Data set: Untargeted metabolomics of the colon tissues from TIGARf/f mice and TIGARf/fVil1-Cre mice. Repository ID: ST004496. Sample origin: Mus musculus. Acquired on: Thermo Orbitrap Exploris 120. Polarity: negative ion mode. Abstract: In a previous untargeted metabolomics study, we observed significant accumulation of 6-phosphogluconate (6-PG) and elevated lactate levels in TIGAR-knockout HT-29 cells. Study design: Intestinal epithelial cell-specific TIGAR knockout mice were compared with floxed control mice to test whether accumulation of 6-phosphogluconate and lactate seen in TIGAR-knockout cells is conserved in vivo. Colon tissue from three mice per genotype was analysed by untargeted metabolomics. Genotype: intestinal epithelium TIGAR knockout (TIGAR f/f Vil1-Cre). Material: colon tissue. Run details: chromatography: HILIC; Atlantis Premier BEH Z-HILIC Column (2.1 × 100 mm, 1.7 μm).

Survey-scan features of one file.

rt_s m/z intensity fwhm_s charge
277 74.025 1.4e7 2 1
278 361.138 9.0e6 3 1
278 104.035 3.9e7 2 1
278 231.060 1.6e7 3 1
278 141.017 4.8e6 3 -
279 104.035 3.1e7 1 1
279 87.009 5.7e6 1 -
280 104.035 1.6e7 1 1
280 129.019 8.4e6 3 -
280 87.009 8.2e6 1 -
281 87.009 1.1e7 1 -
281 101.024 4.4e6 4 -
281 87.009 1.4e7 1 -
281 239.077 8.6e6 1 -
282 129.019 2.2e7 2 -
282 104.035 4.8e6 2 -
283 165.040 4.3e6 1 -
283 87.009 3.4e7 1 -
283 308.099 2.3e7 3 1
283 71.014 8.2e6 3 1
284 101.024 1.1e7 4 1
284 111.009 1.0e7 4 -
284 89.024 7.9e6 2 1
284 83.014 7.6e6 3 1
284 117.019 3.9e6 2 1
284 147.030 4.3e7 4 1
284 129.019 3.9e7 3 1
284 239.077 2.4e7 4 1
284 191.020 1.4e7 5 1
284 99.009 1.2e7 2 1
284 85.029 9.9e6 3 1
284 165.040 5.0e6 3 -
284 75.009 3.8e6 4 -
284 179.056 2.0e8 4 1
284 87.009 3.8e7 3 1
284 161.046 2.3e7 4 1
284 117.019 3.9e6 2 -
285 83.014 7.0e6 2 -
286 87.009 9.6e6 2 -
287 87.009 4.4e6 1 -
290 129.019 5.2e6 2 -
291 195.051 6.7e6 8 1
293 89.024 4.3e6 2 -
294 89.024 4.5e6 2 -
295 89.024 4.5e6 2 -
296 131.083 4.7e6 2 1
298 572.080 4.4e6 4 1
298 89.024 4.3e6 1 -
302 89.024 4.9e6 3 -
302 290.034 8.8e6 6 1
302 185.057 6.5e6 2 1
302 114.056 4.9e6 3 1
303 214.049 1.1e8 4 1
303 451.086 4.6e6 4 1
303 288.120 7.6e6 3 1
303 89.024 5.2e6 2 -
305 89.024 4.6e6 2 -
307 89.024 4.1e6 1 -
309 290.034 4.7e6 9 1
311 635.142 4.8e6 4 -
311 306.077 3.2e8 4 1
311 272.089 1.7e7 4 1
311 288.066 9.1e6 4 1
311 267.072 6.5e6 4 1
311 328.059 6.3e6 5 1
311 254.078 5.2e6 3 1
312 78.959 1.7e7 2 -
312 89.024 5.3e6 5 -
312 78.959 1.9e7 3 -
312 110.985 6.9e6 3 -
312 664.117 5.6e6 3 1
314 89.024 5.1e6 3 -
315 318.077 5.8e7 3 1
316 128.035 2.1e7 1 1
316 191.020 1.1e7 3 -
316 146.046 3.4e8 1 -
317 102.056 5.9e7 1 1
317 540.054 4.6e7 4 1
317 662.102 2.3e7 4 1
317 314.019 5.4e6 5 -
317 128.035 1.0e8 3 -
317 282.038 4.6e6 3 -
317 132.030 8.3e7 1 -
317 147.049 2.3e7 3 1
317 102.056 6.8e7 1 1
317 315.081 5.6e6 3 -
317 809.155 4.4e6 3 1
318 88.040 5.6e7 2 -
318 129.039 5.3e6 3 -
318 132.030 1.9e8 1 1
319 273.038 3.9e8 4 1
319 202.079 6.2e6 4 1
319 301.065 4.3e6 2 1
319 88.040 6.0e7 2 1
319 547.083 6.7e6 3 -
319 71.014 5.8e6 3 -
319 132.030 2.5e8 2 1
319 88.040 6.2e7 2 1
320 88.040 7.3e7 2 1
320 115.004 2.5e7 4 -
320 75.009 1.2e7 1 -
320 114.020 7.8e6 3 1
320 372.963 4.2e6 3 1
320 191.020 1.5e7 2 1
320 287.050 8.0e6 3 1
320 111.009 6.2e6 5 1
321 128.035 4.9e6 2 -
321 307.115 3.8e6 2 1
322 132.030 2.6e7 2 -
323 323.029 1.2e7 4 1
324 89.024 4.6e6 1 -
324 89.024 4.9e6 3 -
326 334.126 3.9e6 4 1
327 188.056 7.3e6 3 1
327 89.024 4.8e6 3 -
328 130.051 6.0e6 1 -
328 114.020 5.5e6 1 -
328 160.062 4.7e6 3 1
329 174.041 6.7e7 3 1
329 88.040 7.9e6 2 1
329 130.051 7.6e6 2 1
329 117.019 6.4e6 1 -
329 73.030 8.9e6 1 -
329 114.020 7.2e6 2 1
329 117.019 1.7e7 1 -
330 117.019 4.3e7 2 -
330 73.030 1.9e7 1 -
330 78.959 1.2e7 1 -
330 89.024 5.2e6 2 -
330 171.006 6.2e7 1 1
330 343.019 2.3e7 2 1
330 270.932 1.1e7 2 1
331 117.019 4.7e7 1 1
331 99.009 4.3e6 2 1
332 117.019 5.0e7 2 1
332 73.030 2.6e7 3 1
332 341.004 8.3e6 2 1
332 409.043 6.8e6 3 1
332 391.032 5.2e6 4 1
332 96.970 1.5e7 1 -
332 89.024 5.6e6 3 -
332 347.039 3.0e7 3 1
332 663.048 4.1e6 2 1
333 606.074 1.4e8 3 1
333 558.064 7.7e6 3 -
333 168.991 2.9e7 3 1
333 338.988 2.6e7 3 1
333 268.916 6.8e6 3 1
334 300.049 7.4e6 3 1
335 191.020 1.2e7 3 1
335 96.970 1.1e7 1 -
335 111.009 4.7e6 3 1
335 129.019 7.2e6 1 -
336 135.030 1.1e7 1 1
336 229.012 8.2e6 3 1
336 147.030 1.5e7 2 1
336 129.019 1.1e7 2 1
336 96.970 9.1e6 2 -
337 363.037 7.9e6 2 1
337 207.015 8.1e6 3 1
338 135.030 6.1e7 3 1
338 96.969 5.7e6 2 -
338 75.009 6.3e6 3 1
338 423.022 1.0e8 1 1
338 422.026 2.7e7 1 -
338 333.059 1.6e7 2 1
338 78.959 1.5e7 1 -
339 414.845 6.5e6 4 1
340 96.970 1.8e8 1 -
340 78.959 1.1e8 3 -
340 176.936 9.9e7 3 1
340 194.946 3.1e7 3 -
340 158.925 2.0e7 3 -
340 78.959 9.8e7 1 -
340 243.027 1.8e8 3 1
340 341.004 1.4e7 3 1
341 487.062 1.4e7 3 1
341 389.085 4.9e6 2 1
341 133.014 1.3e7 1 1
342 96.970 7.0e7 1 -
342 115.004 2.0e7 1 -
342 229.012 1.3e7 3 1
343 535.037 4.6e6 3 1
343 115.004 4.2e7 1 -
343 71.014 1.3e7 2 -
343 89.024 8.7e6 9 -
343 388.064 1.1e7 2 1
343 290.088 5.2e6 2 1
343 349.021 3.8e6 4 1
344 133.014 2.0e8 2 1
344 613.140 2.1e7 2 1
344 275.022 1.3e8 2 1
344 274.025 3.3e7 2 1
344 71.014 1.5e7 2 1
345 133.014 2.3e8 4 1
345 89.024 1.0e7 7 1
345 115.004 7.3e7 3 1
346 565.048 1.1e8 2 1
346 78.959 2.5e7 2 -
346 168.981 4.1e6 2 1
346 426.022 1.7e7 3 1
346 96.970 1.1e7 1 -
347 204.999 4.2e6 2 1
347 78.959 4.0e7 1 -
347 210.029 8.1e6 2 1
347 421.064 4.3e6 2 1
348 78.959 4.4e7 1 -
348 140.012 1.6e7 1 -
348 71.014 5.5e6 3 -
348 78.959 4.5e7 2 -
348 115.004 2.6e7 3 -
348 259.022 9.9e6 3 1
348 112.052 4.0e6 6 -
349 78.959 4.0e7 2 -
349 140.012 2.4e7 3 1
349 133.014 5.3e7 3 1
349 78.959 3.2e7 1 -
349 111.009 5.9e6 3 -
351 115.004 1.4e7 2 -
351 89.024 5.8e6 5 -
351 445.053 2.3e7 2 1
352 71.014 6.6e6 1 -
352 78.959 4.5e6 2 -
352 85.029 5.9e6 1 -
353 115.004 1.3e7 1 1
353 71.014 8.6e6 2 -
353 96.970 4.2e6 3 -
353 129.019 1.1e7 1 -
353 259.022 4.6e6 3 1
353 85.029 1.3e7 1 -
354 289.033 4.7e6 3 -
354 111.009 7.7e6 5 -
355 129.019 2.1e7 2 -
355 85.029 1.9e7 2 1
355 85.029 2.1e7 3 1
355 173.009 1.1e7 4 1
356 111.009 8.8e6 6 1
356 78.959 8.8e6 1 -
356 78.959 1.0e7 1 -
357 78.959 1.1e7 1 -
357 89.024 5.7e6 2 -
357 168.043 2.3e7 4 1
357 78.959 1.1e7 2 -
357 242.080 5.9e6 4 1
358 133.014 3.4e7 4 1
358 115.004 1.2e7 2 1
358 189.052 4.5e6 2 1
358 191.020 2.1e7 9 1
358 111.009 8.9e6 2 1
358 402.994 1.8e7 4 1
359 115.004 9.2e6 1 -
359 133.014 2.7e7 4 1
360 89.024 5.4e6 4 -
361 115.004 7.6e6 4 -
364 111.009 7.9e6 2 1
364 96.970 4.0e6 1 -
365 259.022 1.0e7 4 1
365 111.009 8.5e6 2 1
365 96.960 6.7e6 1 -
365 356.989 4.7e6 2 1
366 96.960 9.2e7 2 1
366 194.927 2.1e7 2 1
368 243.018 5.1e6 2 1
368 588.075 1.8e7 2 1
368 373.100 5.1e6 1 1
368 115.004 3.9e6 3 -
369 184.986 1.2e7 2 1
369 96.970 5.3e6 3 -
369 78.959 1.1e7 2 -
369 589.975 6.2e6 5 -
369 505.988 3.2e8 3 1
369 516.973 4.0e7 3 2
369 527.958 3.5e7 3 2
369 781.456 1.2e7 3 2
369 426.022 2.3e7 4 1
369 535.084 5.0e6 4 2
370 587.979 5.2e7 4 1
370 263.475 4.5e7 4 2
370 134.047 3.5e7 4 -
370 392.903 2.3e7 4 1
370 201.026 1.1e7 5 1
370 410.914 9.8e6 4 1
370 792.441 6.4e6 3 2
370 264.474 5.8e6 4 -
370 217.003 4.3e6 5 1
370 89.024 5.1e6 4 -
370 306.077 4.4e6 3 1
370 202.079 4.1e6 4 -
370 259.022 1.7e7 2 1
370 78.959 7.8e6 3 -
371 275.089 7.1e6 3 1
372 133.014 9.9e6 4 -
372 89.024 4.8e6 4 -
374 111.009 7.7e6 2 -
375 184.986 5.2e6 4 -
375 89.024 4.4e6 2 -
376 191.020 1.9e7 6 -
376 111.009 8.3e6 2 -
376 133.014 5.1e6 7 -
377 111.009 8.4e6 1 -
378 111.009 1.3e7 2 1
378 271.057 5.5e6 4 1
379 111.009 1.7e7 1 1
381 395.087 8.2e6 5 1
381 191.020 1.4e8 2 -
381 402.011 4.9e6 3 1
382 191.020 1.8e8 5 1
382 111.009 7.3e7 1 1
382 192.023 1.2e7 6 1
382 294.993 9.7e6 5 1
383 173.009 1.0e7 6 1
383 168.999 7.9e6 4 1
383 129.019 4.9e6 4 -
383 87.009 7.2e6 6 1
383 111.009 7.0e7 1 1
383 85.029 3.9e6 4 1
384 111.009 6.2e7 1 1
384 742.068 8.0e6 3 1
386 482.961 2.5e7 4 1
386 564.952 1.4e7 4 1
386 251.962 7.5e6 4 2
386 201.026 5.6e6 8 1
386 392.903 4.6e6 4 1
386 402.995 5.4e6 4 1
386 111.020 5.2e6 3 1
387 111.009 3.4e7 2 -
387 89.024 4.5e6 3 -
389 111.009 2.2e7 1 -
389 89.024 4.2e6 2 -
390 111.009 2.3e7 2 1
393 111.009 4.4e7 3 1
393 87.009 4.1e6 2 -
393 89.024 4.8e6 4 -
393 633.127 5.4e6 8 -
394 611.144 2.9e8 3 1
394 272.089 1.9e7 4 1
394 338.049 8.9e6 4 1
394 192.023 5.9e6 1 1
394 305.069 1.1e8 4 2
394 306.077 1.1e7 4 1
394 306.067 9.9e6 3 2
394 296.063 4.1e6 4 -
394 133.014 3.8e6 10 1
394 173.009 4.3e6 4 -
395 304.061 2.6e7 5 -
395 78.959 1.2e7 3 -
395 286.050 4.0e6 4 1
396 111.009 2.2e7 2 -
397 89.024 4.5e6 3 -
401 89.024 3.9e6 2 -
402 579.027 1.5e7 4 1
403 111.009 1.2e7 2 -
403 89.024 4.3e6 2 -
406 89.024 4.1e6 3 -
438 145.098 5.4e6 9 -
543 146.966 4.7e6 43 -
551 146.966 4.3e6 1 1
552 146.966 4.7e6 9 -
569 146.966 4.7e6 10 -
